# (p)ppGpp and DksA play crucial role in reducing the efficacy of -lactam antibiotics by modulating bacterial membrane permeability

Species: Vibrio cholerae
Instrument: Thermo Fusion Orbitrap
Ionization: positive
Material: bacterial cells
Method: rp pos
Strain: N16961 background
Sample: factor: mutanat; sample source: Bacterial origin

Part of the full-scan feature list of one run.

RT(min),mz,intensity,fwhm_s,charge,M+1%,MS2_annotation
10.95,723.508,5.1e4,16,1,18,
10.95,261.221,4.9e4,28,1,21,
10.95,668.656,3.1e4,34,1,59,
10.98,693.527,1.3e5,14,1,25,
10.98,744.554,3.5e4,34,1,44,
10.98,882.570,2.4e4,14,1,40,
11.01,428.337,1.2e5,7,1,24,
11.01,429.319,1.2e5,9,1,24,
11.01,523.472,1.1e5,34,1,41,C33H63O4+
11.01,349.181,8.5e4,12,1,18,
11.01,310.310,8.4e4,7,-,-,
11.01,584.525,5.8e4,21,1,39,
11.01,385.293,4.7e4,7,-,-,
11.01,371.163,4.6e4,11,-,-,
11.01,450.319,4.0e4,5,-,-,
11.01,376.174,3.6e4,11,-,-,
11.01,372.293,3.5e4,23,-,-,
11.01,186.004,3.3e4,11,-,-,
11.01,380.337,3.1e4,14,-,-,
11.01,363.310,3.1e4,5,-,-,
11.01,407.337,3.1e4,9,-,-,
11.01,281.248,2.5e4,9,-,-,
11.01,168.979,2.2e4,21,-,-,
11.01,567.499,2.0e4,16,-,-,
11.03,256.263,5.5e5,9,1,17,
11.03,730.538,2.1e5,20,1,44,PE 35:2; C40H76NO8P [M+H]+
11.03,512.416,1.7e5,9,1,31,C26H58NO8+
11.03,496.340,1.5e5,7,1,31,LPC 16:0; C24H50NO7P [M+H]+
11.03,468.390,1.5e5,9,1,25,
11.03,556.442,1.4e5,9,1,32,
11.03,473.345,1.4e5,9,1,28,
11.03,517.371,1.4e5,7,1,29,
11.03,600.468,1.2e5,7,1,34,
11.03,561.397,1.1e5,7,1,30,
11.03,605.424,8.0e4,9,1,36,
11.03,644.494,7.7e4,9,1,36,
11.03,424.363,7.4e4,7,-,-,
11.03,451.363,7.3e4,7,1,25,
11.03,377.738,6.5e4,20,2,46,
11.03,495.389,6.3e4,7,-,-,
11.03,649.450,5.7e4,7,1,39,
11.03,589.480,5.3e4,20,1,35,
11.03,336.326,4.7e4,7,-,-,
11.03,539.415,4.7e4,7,-,-,
11.03,693.476,3.6e4,7,1,35,
11.03,583.442,3.3e4,11,1,38,
11.03,369.750,2.7e4,18,2,63,
11.03,627.468,2.5e4,7,-,-,
11.03,712.512,1.8e4,11,-,-,
11.06,718.529,2.2e5,21,1,12,
11.06,769.499,1.6e5,21,-,-,C40H75O10P [M+Na]+
11.06,738.505,9.9e4,18,1,44,
11.06,610.540,3.5e4,23,1,46,
11.06,695.486,2.6e4,20,-,-,
11.06,677.582,1.9e4,14,-,-,
11.09,515.413,1.6e5,50,1,34,
11.09,352.321,3.5e4,7,-,-,
11.09,381.298,3.4e4,7,-,-,
11.09,235.206,2.9e4,9,-,-,
11.12,338.342,5.2e6,9,1,24,
11.12,360.324,5.0e5,9,1,21,
11.12,537.395,2.1e5,54,1,32,
11.12,675.676,1.1e5,7,-,-,
11.12,416.356,8.1e4,9,1,29,
11.12,615.496,3.2e4,20,1,48,
11.12,321.315,2.0e4,7,-,-,
11.15,284.295,7.5e5,18,1,19,C18H38NO+
11.15,341.266,4.4e4,7,-,-,
11.15,680.488,3.3e4,7,-,-,
11.15,319.284,2.6e4,9,-,-,
11.18,247.206,3.0e4,7,-,-,
11.21,636.460,5.0e5,14,1,37,PE 28:0; C33H66NO8P [M+H]+
11.21,494.566,2.3e5,25,1,41,
11.21,622.613,3.5e4,43,1,50,
11.21,179.070,2.3e4,14,-,-,
11.21,658.440,2.0e4,12,-,-,
11.24,713.492,2.9e5,28,-,-,
11.24,717.967,3.6e4,25,2,108,
11.27,691.510,1.0e7,25,1,24,
11.27,624.629,1.5e6,27,1,43,C40H82NO3+
11.27,356.742,1.8e5,28,2,49,
11.27,372.717,8.3e4,28,2,42,
11.27,701.993,5.9e4,23,1,29,
11.27,678.471,4.7e4,28,-,-,
11.27,596.597,2.8e4,30,1,37,
11.27,690.737,2.4e4,25,1,39,
11.30,584.437,2.6e4,7,-,-,
11.30,312.326,2.3e4,7,-,-,
11.30,628.463,2.1e4,7,-,-,
11.30,708.472,1.9e4,20,-,-,
11.33,570.458,1.5e5,11,1,28,C29H64NO9+
11.33,531.387,1.3e5,11,1,32,
11.33,575.413,1.2e5,11,1,35,
11.33,614.484,9.7e4,11,1,37,
11.33,465.379,8.5e4,12,1,25,
11.33,619.439,8.0e4,11,1,31,
11.33,399.308,7.7e4,9,1,24,
11.33,509.405,7.5e4,12,1,27,
11.33,658.511,6.2e4,11,1,50,
11.33,377.326,5.0e4,9,-,-,
11.33,394.353,4.9e4,7,1,20,
11.33,553.431,4.5e4,12,1,28,
11.33,457.314,3.9e4,7,-,-,
11.33,702.535,3.6e4,11,-,-,
11.33,597.458,3.1e4,11,-,-,
11.33,690.283,3.0e4,20,1,41,
11.33,501.340,2.9e4,7,-,-,
11.33,452.358,2.9e4,7,-,-,
11.33,707.490,2.5e4,14,1,41,
11.33,540.411,2.5e4,9,-,-,
11.33,496.385,2.4e4,7,-,-,
11.33,641.482,2.4e4,11,1,37,
11.33,545.366,2.3e4,9,-,-,
11.33,751.518,1.9e4,12,-,-,
11.36,443.334,2.0e5,11,1,24,
11.36,482.405,1.8e5,11,1,26,C25H56NO7+
11.36,526.432,1.8e5,11,1,31,
11.36,487.361,1.8e5,11,1,29,
11.36,438.379,1.1e5,11,1,23,
11.36,421.353,6.0e4,9,1,25,
11.36,663.466,4.4e4,11,1,31,
11.36,695.353,4.0e4,20,-,-,
11.36,685.712,4.0e4,18,-,-,
11.36,413.288,3.5e4,9,-,-,
11.36,291.196,3.3e4,7,-,-,
11.36,408.332,2.5e4,9,-,-,
11.36,355.282,2.5e4,11,-,-,
11.36,357.740,1.8e4,27,-,-,
11.39,690.507,2.5e7,25,-,-,
11.39,693.515,4.1e5,23,1,14,
11.39,717.468,6.4e4,36,-,-,
11.39,427.390,4.6e4,7,-,-,
11.39,357.745,1.8e4,30,-,-,
11.42,712.489,7.5e5,28,-,-,
11.42,709.480,1.9e5,23,2,84,
11.42,356.352,1.3e5,9,1,26,C22H46NO2+
11.42,256.264,1.2e5,9,-,-,
11.42,714.496,6.8e4,32,-,-,
11.42,701.492,5.6e4,23,1,61,
11.42,706.501,3.9e4,14,1,35,
11.42,378.335,3.0e4,7,-,-,
11.42,690.674,2.2e4,12,-,-,
11.42,356.316,1.9e4,9,-,-,
11.42,708.974,1.8e4,28,-,-,
11.45,364.731,5.4e5,28,2,38,
11.48,625.552,3.3e5,14,1,40,C37H73N2O5+
11.48,275.237,2.0e4,28,-,-,
11.48,559.891,1.7e4,7,-,-,
11.51,720.554,3.5e4,43,1,42,
11.54,101.096,1.7e5,77,-,-,
11.54,259.206,1.1e5,14,1,17,
11.54,87.081,1.1e5,103,-,-,C5H11O+
11.54,746.569,1.0e5,52,1,46,
11.54,704.523,9.1e4,52,1,39,
11.54,522.597,8.2e4,25,1,41,
11.54,336.326,5.5e4,9,-,-,
11.54,736.513,3.0e4,12,1,53,
11.54,715.001,2.9e4,18,2,72,
11.54,774.527,2.8e4,20,1,44,
11.54,730.475,2.4e4,12,2,79,
11.54,565.567,1.8e4,27,-,-,
11.57,532.439,2.2e5,54,1,36,
11.57,743.483,1.9e5,32,-,-,C38H73O10P [M+Na]+
11.57,722.488,1.1e5,27,2,99,
11.57,719.486,4.6e4,30,1,40,
11.57,741.468,4.3e4,27,1,45,
11.57,695.485,3.3e4,27,1,39,
11.57,704.487,2.2e4,16,1,44,
11.57,766.549,1.8e4,27,-,-,
11.60,547.472,9.1e4,30,1,37,
11.63,747.517,1.8e5,32,1,42,C40H76O10P+
11.63,769.499,1.8e5,30,1,43,C40H75O10P [M+Na]+
11.63,712.512,2.6e4,14,1,35,
11.63,673.481,2.0e4,30,-,-,
11.63,711.454,2.0e4,27,-,-,
11.63,721.646,1.9e4,27,-,-,
11.66,575.503,3.3e5,32,1,39,
11.66,547.458,1.1e5,9,1,33,C32H59N4O3+
11.66,552.414,6.5e4,9,1,38,
11.66,530.432,5.0e4,9,1,26,
11.66,166.985,4.5e4,238,-,-,
11.69,716.523,1.3e7,25,1,44,PE 34:2; C39H74NO8P [M+H]+
11.69,634.444,1.7e5,14,1,40,PE 28:1; C33H64NO8P [M+H]+
11.69,764.543,1.5e5,27,1,50,PG 34:2; C40H75O10P [M+NH4]+
11.69,353.266,9.2e4,9,-,-,
11.69,750.993,3.9e4,21,2,95,
11.69,743.983,2.9e4,18,1,32,
11.69,331.284,2.5e4,12,-,-,
11.69,282.279,2.3e4,11,-,-,
11.69,623.536,2.0e4,18,1,40,
11.69,416.745,2.0e4,23,-,-,
11.69,134.959,1.9e4,162,-,-,
11.72,738.504,7.2e5,27,-,-,C39H74NO8P [M+Na]+
11.72,391.284,5.3e5,11,1,27,
11.72,413.266,3.0e5,9,1,26,
11.72,735.496,2.6e5,21,2,97,
11.72,744.487,8.3e4,32,1,27,
11.72,727.507,4.7e4,21,2,96,
11.72,678.506,3.9e4,23,-,-,
11.72,737.984,3.7e4,27,2,72,
11.72,744.554,2.7e4,25,-,-,
11.72,552.353,1.9e4,9,-,-,
11.75,369.750,1.8e5,25,2,52,
11.75,385.724,6.4e4,23,2,46,
11.75,287.237,2.1e4,11,-,-,
11.78,377.738,1.1e6,25,2,43,
11.78,540.447,5.4e4,11,1,37,
11.78,584.473,3.3e4,9,1,37,
11.78,628.499,2.7e4,9,-,-,
11.78,340.357,2.4e4,12,-,-,
11.78,379.735,2.4e4,25,2,52,
11.78,633.455,1.9e4,9,-,-,
11.78,370.748,1.9e4,25,2,52,
11.81,739.508,3.2e5,27,1,22,
11.81,457.350,6.9e4,11,1,23,
11.81,270.279,5.5e4,12,-,-,
11.81,496.421,5.3e4,9,1,26,
11.81,501.376,4.6e4,11,1,34,
11.81,452.395,4.2e4,9,-,-,
11.81,485.843,3.9e4,23,2,48,
11.81,545.402,3.3e4,11,-,-,
11.81,413.324,3.2e4,11,-,-,
11.81,589.429,2.8e4,9,1,32,
11.81,479.394,2.2e4,11,-,-,
11.81,391.342,1.9e4,9,-,-,
11.81,408.368,1.9e4,11,-,-,
11.81,435.368,1.8e4,11,-,-,
11.81,679.510,1.7e4,21,-,-,
11.83,754.479,4.8e4,16,1,42,
11.83,678.470,2.4e4,18,1,47,
11.86,168.980,2.1e4,84,-,-,
11.86,393.298,1.9e4,25,-,-,
11.89,800.475,6.4e4,21,1,42,
11.89,785.463,5.8e4,23,1,52,
11.89,759.447,5.2e4,29,1,37,
11.89,790.446,3.9e4,16,1,57,
11.89,817.466,2.6e4,16,1,52,
11.89,419.715,2.1e4,20,2,45,
11.89,144.981,2.0e4,37,-,-,
11.89,784.497,2.0e4,18,-,-,
11.89,824.441,1.7e4,16,1,44,
11.93,760.486,4.9e4,18,1,45,
11.96,162.974,3.3e4,32,-,-,
11.96,88.991,2.7e4,43,-,-,
11.96,120.979,2.7e4,37,-,-,
11.99,116.986,1.1e6,46,1,2,
11.99,149.012,4.5e5,43,1,4,
11.99,134.997,4.5e5,46,1,3,
11.99,84.960,4.1e5,46,1,1,
11.99,301.169,1.4e5,41,1,15,
11.99,103.978,3.8e4,39,-,-,
11.99,255.059,2.9e4,32,-,-,
11.99,152.969,1.8e4,181,-,-,
12.01,133.035,2.1e5,117,1,4,
12.01,102.970,1.1e5,44,-,-,
12.01,172.979,3.7e4,27,-,-,
12.01,441.298,3.7e4,73,-,-,
12.01,134.035,3.1e4,69,-,-,
12.01,158.963,2.7e4,36,-,-,
12.01,129.030,2.3e4,60,-,-,
12.01,177.007,1.9e4,37,-,-,
12.01,160.960,1.8e4,34,-,-,
12.04,297.240,3.7e5,76,1,17,
12.04,283.224,2.0e5,71,1,16,C15H32NaO3+
12.04,162.991,8.5e4,32,-,-,
12.04,140.953,6.1e4,34,-,-,
12.04,120.981,4.9e4,39,-,-,
12.04,101.008,4.8e4,96,-,-,
12.04,142.949,4.0e4,30,1,17,
12.04,148.976,3.4e4,29,-,-,
12.04,125.986,2.9e4,46,-,-,
12.04,161.094,2.5e4,453,-,-,
12.04,70.981,2.1e4,39,-,-,
12.07,359.210,2.3e4,32,-,-,
12.10,174.976,2.1e4,34,-,-,
12.16,184.058,3.8e4,32,-,-,
12.16,157.084,2.4e4,96,-,-,
12.16,285.191,1.9e4,66,-,-,
12.22,127.035,8.9e4,41,-,-,
12.22,162.991,6.3e4,20,-,-,
12.22,148.976,3.0e4,28,-,-,
12.22,255.172,2.4e4,50,-,-,
12.25,313.214,2.0e4,48,-,-,
12.28,172.979,2.1e4,12,-,-,
12.31,155.030,7.6e4,39,-,-,
12.31,141.014,3.6e4,39,-,-,
12.31,123.003,2.0e4,39,-,-,
12.55,162.991,4.7e4,7,-,-,
12.58,181.029,5.2e4,53,-,-,
12.58,135.023,2.4e4,48,-,-,
12.61,153.034,6.8e4,55,-,-,
12.63,125.039,1.9e5,68,1,3,
12.84,162.991,3.8e4,25,-,-,
12.87,148.976,2.5e4,23,-,-,
13.14,148.976,2.6e4,20,-,-,
13.23,88.076,3.4e4,132,-,-,
13.29,165.091,1.9e4,43,-,-,
13.38,135.117,2.1e4,87,-,-,
13.67,148.976,2.7e4,27,-,-,
13.82,148.976,2.9e4,9,-,-,
